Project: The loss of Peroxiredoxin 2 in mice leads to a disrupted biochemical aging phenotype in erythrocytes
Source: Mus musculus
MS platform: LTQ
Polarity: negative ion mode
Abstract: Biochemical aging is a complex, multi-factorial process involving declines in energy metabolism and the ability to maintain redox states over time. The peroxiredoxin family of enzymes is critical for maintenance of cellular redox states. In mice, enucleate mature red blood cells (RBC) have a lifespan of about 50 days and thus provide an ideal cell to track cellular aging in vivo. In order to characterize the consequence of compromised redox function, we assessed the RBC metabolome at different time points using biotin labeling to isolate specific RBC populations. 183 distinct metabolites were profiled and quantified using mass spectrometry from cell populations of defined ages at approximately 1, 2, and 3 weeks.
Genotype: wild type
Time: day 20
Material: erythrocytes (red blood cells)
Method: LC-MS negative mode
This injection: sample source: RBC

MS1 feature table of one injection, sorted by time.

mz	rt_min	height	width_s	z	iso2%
259.0	2.32	1.6e3	12	-	-
476.0	2.34	1.9e3	2	-	-
247.0	2.34	1.4e3	7	-	-
468.6	2.35	1.8e3	4	-	-
285.3	2.35	1.6e3	10	-	-
383.3	2.35	5.7e3	2	1	-
120.3	2.36	3.5e3	26	-	-
328.7	2.37	2.4e3	15	-	-
373.0	2.37	1.6e3	3	-	-
132.2	2.38	4.9e3	25	-	-
268.0	2.38	1.5e3	3	-	-
620.7	2.38	1.5e3	3	-	-
365.3	2.38	1.3e3	5	-	-
280.5	2.39	1.9e3	5	-	-
372.4	2.40	1.7e3	5	-	-
412.5	2.41	1.5e3	3	-	-
476.1	2.41	1.4e3	4	-	-
206.1	2.43	2.9e3	2	-	-
372.7	2.43	2.1e3	14	-	-
333.6	2.43	1.5e3	14	-	-
238.1	2.44	5.1e3	2	-	-
558.8	2.44	2.7e3	3	1	-
280.2	2.44	1.4e3	4	-	-
560.9	2.44	1.6e3	3	1	-
406.6	2.44	1.3e3	3	-	-
250.3	2.45	2.0e3	3	-	-
312.7	2.46	2.1e3	3	-	-
417.2	2.46	1.6e3	3	-	-
339.4	2.47	1.5e3	2	-	-
126.2	2.48	1.1e4	2	-	-
272.0	2.48	4.7e3	3	-	-
266.6	2.48	2.1e3	3	-	-
316.0	2.48	2.6e3	4	-	-
328.5	2.48	2.2e3	4	-	-
294.9	2.48	1.4e3	3	-	-
329.7	2.49	1.5e3	6	-	-
329.3	2.50	1.9e3	4	-	-
237.1	2.51	2.8e3	5	-	-
144.3	2.52	4.7e3	26	-	-
344.7	2.52	1.6e3	4	-	-
428.1	2.52	1.5e3	2	-	-
498.0	2.52	1.3e3	4	-	-
427.3	2.53	6.2e3	2	1	-
363.6	2.53	2.0e3	6	-	-
216.3	2.53	1.7e3	6	-	-
148.1	2.54	8.4e3	2	-	-
246.2	2.54	1.7e3	9	-	-
261.0	2.54	1.5e3	11	-	-
250.9	2.54	3.0e3	6	-	-
261.2	2.54	2.3e3	11	-	-
763.1	2.54	1.4e3	3	-	-
272.9	2.55	1.8e3	2	-	-
328.0	2.55	1.4e3	5	-	-
500.0	2.56	1.4e3	4	-	-
357.1	2.58	3.5e3	2	1	-
228.3	2.58	3.5e3	16	-	-
328.7	2.58	2.5e3	5	-	-
333.6	2.58	1.7e3	4	-	-
192.1	2.59	1.4e3	10	-	-
313.1	2.60	1.7e3	4	-	-
160.2	2.60	2.0e3	15	-	-
574.0	2.60	1.9e3	4	-	-
170.3	2.61	4.5e3	3	-	-
240.1	2.62	2.1e3	2	-	-
574.3	2.62	1.3e3	7	-	-
551.4	2.63	1.4e3	3	1	-
356.7	2.64	1.8e3	14	-	-
266.4	2.64	1.6e3	6	-	-
194.1	2.64	5.2e3	3	-	-
250.3	2.64	2.5e3	6	-	-
333.5	2.64	2.2e3	5	-	-
156.5	2.65	2.9e3	4	-	-
329.3	2.65	1.9e3	3	-	-
311.2	2.66	1.7e3	10	-	-
286.8	2.67	2.6e3	6	-	-
300.9	2.67	2.3e3	10	-	-
494.7	2.67	2.1e3	2	-	-
221.1	2.67	1.6e3	10	-	-
286.2	2.67	1.3e3	2	-	-
225.2	2.67	3.7e3	3	-	-
237.1	2.67	3.2e3	5	-	-
244.4	2.67	2.5e3	6	-	-
265.2	2.67	1.4e3	9	-	-
440.1	2.67	1.3e3	2	-	-
471.3	2.68	5.3e3	2	1	11
226.2	2.68	1.7e3	14	-	-
268.2	2.68	1.3e3	8	-	-
416.9	2.69	1.4e3	5	-	-
300.2	2.69	1.4e3	7	-	-
350.6	2.70	2.1e3	4	-	-
187.1	2.70	8.4e3	3	-	-
144.3	2.70	4.0e3	5	-	-
328.9	2.70	2.9e3	7	-	-
242.4	2.70	2.6e3	9	-	-
366.7	2.70	2.0e3	2	-	-
363.2	2.70	1.7e3	17	-	-
206.2	2.71	1.5e3	8	-	-
228.9	2.72	8.5e3	34	-	-
222.2	2.72	1.6e3	8	-	-
259.9	2.72	1.6e3	2	-	-
369.1	2.72	1.4e3	4	-	-
249.3	2.73	1.7e3	2	-	-
204.1	2.73	1.5e3	5	-	-
132.2	2.73	3.9e3	21	-	-
250.9	2.73	3.1e3	6	-	-
334.6	2.73	2.4e3	18	-	-
244.1	2.73	1.6e3	10	-	-
499.2	2.73	1.4e3	1	-	-
238.1	2.74	5.1e3	2	-	-
203.1	2.74	4.3e3	6	-	-
372.7	2.74	2.2e3	22	-	-
460.1	2.74	2.0e3	4	1	-
412.9	2.74	1.4e3	4	-	-
171.2	2.75	1.5e4	16	-	-
156.2	2.75	1.7e3	8	-	-
401.0	2.75	1.6e3	3	-	-
177.1	2.76	7.2e3	3	-	-
272.4	2.76	1.6e3	6	-	-
176.1	2.76	1.8e3	9	-	-
366.6	2.76	1.6e3	4	-	-
178.1	2.77	1.6e4	2	-	-
328.1	2.78	1.6e3	7	-	-
228.3	2.79	3.7e3	5	-	-
316.6	2.79	3.3e3	30	-	-
191.1	2.79	3.1e3	3	-	-
264.2	2.80	1.7e3	3	-	-
250.6	2.80	3.8e3	5	-	-
330.6	2.80	3.0e3	21	-	-
267.2	2.80	2.6e3	21	-	-
205.1	2.80	2.2e3	34	-	-
174.2	2.80	1.7e3	15	-	-
458.4	2.80	1.3e3	3	-	-
413.2	2.81	4.0e3	3	1	-
299.2	2.81	1.8e3	10	-	-
435.2	2.81	1.7e3	2	-	-
515.3	2.82	4.4e3	2	1	-
412.4	2.82	1.3e3	5	-	-
144.3	2.83	6.3e3	8	-	-
251.2	2.83	2.4e3	3	-	-
282.4	2.83	2.3e3	14	-	-
328.6	2.84	2.2e3	5	-	-
461.2	2.84	1.4e3	3	-	-
400.6	2.84	1.4e3	4	-	-
373.4	2.85	1.4e3	3	-	-
250.9	2.86	3.0e3	2	-	-
258.6	2.86	2.1e3	4	-	-
626.8	2.86	1.5e3	2	-	-
692.6	2.86	1.4e3	2	-	-
212.3	2.87	6.1e3	4	-	-
464.4	2.87	1.5e3	2	-	-
223.0	2.88	7.6e3	2	-	-
328.9	2.88	2.9e3	7	-	-
367.4	2.88	1.6e3	1	1	-
641.9	2.89	3.9e3	2	1	19
270.2	2.89	3.9e3	3	-	-
285.0	2.89	2.9e3	3	-	-
272.2	2.89	1.8e3	5	-	-
823.0	2.89	5.1e3	2	-	-
860.9	2.89	1.9e3	2	-	-
305.5	2.89	1.5e3	3	-	-
415.4	2.89	1.3e3	2	-	-
259.0	2.90	1.5e4	3	-	-
236.0	2.90	1.4e4	2	1	-
421.1	2.90	1.0e4	3	1	28
641.0	2.90	4.2e3	3	-	-
258.2	2.90	3.6e3	3	-	-
494.9	2.90	3.5e3	2	-	-
239.1	2.90	2.8e3	24	-	-
285.8	2.90	2.5e3	3	-	-
233.2	2.90	2.5e3	5	-	-
293.3	2.90	2.0e3	5	-	-
294.1	2.90	2.0e3	4	-	-
442.8	2.90	1.4e3	3	-	-
474.0	2.90	1.3e3	3	-	-
997.4	2.90	1.3e3	3	1	-
243.2	2.91	1.6e4	3	-	-
122.4	2.91	1.4e4	4	-	-
282.0	2.91	1.2e4	3	-	-
822.1	2.91	3.5e3	2	-	-
820.9	2.91	3.4e3	2	-	-
437.0	2.91	2.7e3	3	-	-
298.0	2.91	2.5e3	3	-	-
373.9	2.91	2.0e3	3	-	-
385.1	2.91	1.4e3	4	-	-
342.7	2.91	1.4e3	3	-	-
922.0	2.91	1.4e3	2	-	-
819.0	2.91	2.4e3	2	1	-
325.0	2.91	2.4e3	4	-	-
178.2	2.92	1.2e4	2	-	-
639.9	2.92	3.0e3	3	-	-
641.3	2.92	2.5e3	3	-	-
862.9	2.92	1.4e3	2	-	-
413.2	2.93	3.7e3	3	-	-
414.2	2.93	1.8e3	2	-	-
339.3	2.93	1.7e3	6	-	-
559.4	2.94	5.4e3	2	-	-
502.6	2.94	2.1e3	2	-	-
300.3	2.94	1.8e3	8	-	-
363.5	2.94	1.6e3	5	-	-
262.1	2.94	1.4e3	3	-	-
372.0	2.94	2.0e3	5	-	-
367.5	2.94	1.3e3	5	-	-
156.3	2.96	2.2e3	9	-	-
266.1	2.96	1.5e3	2	-	-
461.4	2.96	1.4e3	5	-	-
327.0	2.97	1.3e3	6	-	-
372.9	2.97	2.1e3	14	-	-
310.5	2.97	1.3e3	3	-	-
189.1	2.98	4.6e3	2	-	-
264.3	2.98	1.9e3	11	-	-
144.3	3.00	3.9e3	5	-	-
334.6	3.00	2.5e3	9	-	-
266.6	3.00	1.7e3	2	-	-
315.0	3.00	1.4e3	8	-	-
339.3	3.01	1.6e3	20	-	-
268.2	3.02	3.2e3	3	-	-
286.5	3.02	1.5e3	9	-	-
326.5	3.03	2.1e3	4	-	-
329.6	3.03	2.0e3	9	-	-
250.7	3.04	4.2e3	8	-	-
330.6	3.04	2.3e3	4	-	-
266.4	3.04	1.6e3	3	-	-
603.5	3.04	3.9e3	2	1	-
556.1	3.05	1.5e3	4	-	-
456.4	3.05	1.5e3	5	-	-
210.1	3.06	2.2e3	6	-	-
252.5	3.06	1.6e3	1	-	-
258.3	3.06	1.5e3	2	-	-
518.7	3.06	1.5e3	3	-	-
439.9	3.06	1.3e3	2	-	-
311.2	3.07	6.0e3	3	-	-
250.5	3.07	3.3e3	4	-	-
312.4	3.07	2.8e3	4	-	-
529.9	3.07	1.4e3	4	-	-
579.7	3.07	1.4e3	4	-	-
462.3	3.07	6.2e3	3	-	-
202.2	3.07	3.9e3	3	-	-
424.4	3.07	1.5e3	4	-	-
327.1	3.07	1.5e3	3	-	-
363.2	3.08	2.1e3	9	-	-
440.3	3.08	1.8e3	3	-	-
355.9	3.08	1.8e3	4	-	-
228.1	3.09	1.0e4	2	-	-
160.2	3.09	1.9e3	9	-	-
289.9	3.09	1.9e3	3	-	-
580.3	3.09	1.4e3	4	-	-
385.1	3.10	4.9e3	2	1	-
266.6	3.10	1.8e3	3	-	-
356.7	3.10	1.9e3	7	-	-
259.0	3.10	1.8e3	6	-	-
411.7	3.12	2.1e3	6	-	-
327.0	3.13	2.8e3	5	-	-
222.2	3.13	1.6e3	10	-	-
339.9	3.13	1.5e3	4	-	-
592.5	3.13	1.4e3	5	-	-
289.8	3.13	1.5e4	2	1	-
287.7	3.13	1.5e4	2	1	-
462.2	3.13	1.4e4	2	1	-
486.0	3.13	1.3e4	2	-	-
303.6	3.13	1.2e4	2	-	-
327.9	3.13	6.0e3	4	-	-
304.9	3.13	5.8e3	2	-	-
303.0	3.13	5.1e3	3	-	-
507.0	3.13	4.0e3	2	1	-
511.0	3.13	3.6e3	3	-	-
328.8	3.13	3.4e3	11	-	-
773.7	3.13	2.7e3	2	-	-
777.7	3.13	1.6e3	3	-	-
429.0	3.13	1.4e3	3	-	-
305.7	3.14	1.2e4	2	1	-
509.0	3.14	7.9e3	3	1	-
278.1	3.14	4.9e3	2	-	-
512.0	3.14	2.0e3	2	-	-
771.8	3.14	1.6e3	3	-	-
337.5	3.14	1.5e3	4	-	-
344.0	3.14	1.3e3	4	-	-
647.3	3.15	6.1e3	1	-	-
325.8	3.15	6.0e3	4	-	-
775.7	3.15	2.5e3	4	1	-
302.1	3.15	1.7e3	5	-	-
342.0	3.15	1.6e3	5	-	-
385.1	3.15	4.4e3	1	1	-
409.7	3.15	2.6e3	4	-	-
330.0	3.16	1.5e3	4	-	-
330.4	3.17	2.7e3	11	-	-
174.2	3.17	2.4e3	7	-	-
268.2	3.17	2.1e3	3	-	-
314.8	3.17	1.6e3	5	-	-
409.4	3.17	1.5e3	6	-	-
265.2	3.17	1.4e3	11	-	-
396.7	3.18	1.5e3	4	-	-
342.9	3.18	1.3e3	5	-	-
462.2	3.19	1.1e4	2	1	13
329.2	3.19	1.9e3	3	-	-
484.1	3.19	1.7e3	4	-	-
246.8	3.22	1.8e3	7	-	-
204.2	3.22	1.4e3	7	-	-
493.6	3.22	1.3e3	5	-	-
328.5	3.23	2.4e3	4	-	-
344.7	3.23	1.4e3	3	-	-
385.2	3.24	2.5e3	3	-	-
192.2	3.24	2.2e3	4	-	-
467.0	3.24	1.5e3	3	-	-
692.5	3.24	1.4e3	3	-	-
234.2	3.25	1.9e3	3	-	-
273.0	3.25	1.8e3	22	-	-
258.3	3.25	1.6e3	6	-	-
313.3	3.25	1.5e3	1	-	-
291.0	3.25	1.8e3	4	-	-
524.2	3.25	1.6e3	4	-	-
564.0	3.25	1.5e3	4	-	-
326.1	3.25	1.4e3	4	-	-
197.1	3.26	9.6e3	3	-	-
202.3	3.26	3.4e3	6	-	-
250.3	3.26	2.1e3	3	-	-
330.5	3.27	3.3e3	16	-	-
329.0	3.27	3.0e3	3	-	-
518.8	3.28	1.3e3	3	1	-
492.4	3.28	2.0e3	2	-	-
240.1	3.29	3.4e3	3	-	-
373.2	3.29	3.3e3	5	-	-
372.7	3.30	3.5e3	9	-	-
374.2	3.30	1.4e3	4	-	-
314.2	3.30	1.3e3	5	-	-
156.3	3.31	2.2e3	4	-	-
520.4	3.31	1.4e3	7	-	-
252.5	3.31	1.3e3	7	-	-
526.2	3.31	2.5e3	4	-	-
328.4	3.31	2.4e3	5	-	-
245.0	3.32	4.8e3	3	-	-
360.8	3.32	2.2e3	2	-	-
735.5	3.32	2.1e3	2	1	-
287.0	3.32	1.5e3	4	-	-
370.9	3.32	1.3e3	3	-	-
328.8	3.33	2.8e3	7	-	-
440.2	3.33	2.2e3	3	-	-
482.6	3.33	1.9e3	3	-	-
461.6	3.33	1.5e3	8	-	-
417.2	3.33	1.4e3	5	-	-
593.8	3.33	1.4e3	2	-	-
266.6	3.34	2.7e3	5	-	-
453.9	3.34	1.5e3	3	-	-
331.0	3.34	3.0e3	4	-	-
267.4	3.34	2.0e3	2	-	-
667.0	3.34	1.3e3	3	1	-
344.8	3.34	1.3e3	2	-	-
208.1	3.35	7.2e3	2	-	-
120.2	3.36	3.3e3	32	-	-
363.2	3.36	2.1e3	8	-	-
557.1	3.36	1.4e3	3	-	-
252.0	3.37	8.1e3	3	-	-
432.4	3.37	1.7e3	4	-	-
418.8	3.37	1.5e3	5	-	-
291.2	3.37	1.4e3	3	-	-
339.0	3.37	1.4e3	5	-	-
431.4	3.37	1.4e3	4	-	-
395.6	3.37	1.3e3	4	-	-
142.2	3.37	4.2e3	3	-	-
430.1	3.37	2.4e3	2	-	-
272.4	3.37	1.9e3	11	-	-
518.3	3.38	1.6e3	9	1	-
220.2	3.38	1.5e3	4	-	-
303.4	3.38	1.4e3	5	-	-
417.8	3.39	1.6e3	10	-	-
446.8	3.39	1.5e3	5	-	-
494.2	3.39	1.5e3	5	-	-
303.1	3.39	1.4e3	9	-	-
479.8	3.39	1.4e3	4	-	-
779.4	3.40	2.2e3	2	1	-
511.7	3.40	1.3e3	6	-	-
208.1	3.41	5.8e3	2	-	-
313.2	3.41	4.5e3	2	-	-
314.3	3.41	2.0e3	4	-	-
416.9	3.41	2.0e3	5	-	-
460.2	3.41	1.8e3	3	-	-
502.4	3.41	1.6e3	4	-	-
268.2	3.41	1.5e3	2	-	-
456.6	3.41	1.7e3	7	-	-
517.9	3.41	1.4e3	5	-	-
194.2	3.42	2.9e3	9	-	-
373.4	3.42	1.4e3	3	-	-
396.9	3.42	1.4e3	9	-	-
432.2	3.43	1.2e4	3	1	14
470.4	3.43	1.8e3	4	-	-
459.5	3.43	1.4e3	3	-	-
404.3	3.43	1.4e3	5	1	-
224.1	3.44	2.2e3	2	-	-
495.8	3.44	1.4e3	8	1	-
245.0	3.44	4.1e3	35	-	-
240.2	3.44	3.1e3	5	-	-
350.7	3.44	2.5e3	11	-	-
315.2	3.44	1.8e3	16	-	-
342.9	3.45	1.6e3	6	-	-
314.7	3.45	1.5e3	4	-	-
340.7	3.46	1.8e3	3	-	-
624.6	3.46	1.3e3	3	-	-
344.3	3.46	1.3e3	10	-	-
228.3	3.47	3.5e3	4	-	-
154.2	3.47	4.5e3	3	-	-
823.5	3.47	2.0e3	3	1	-
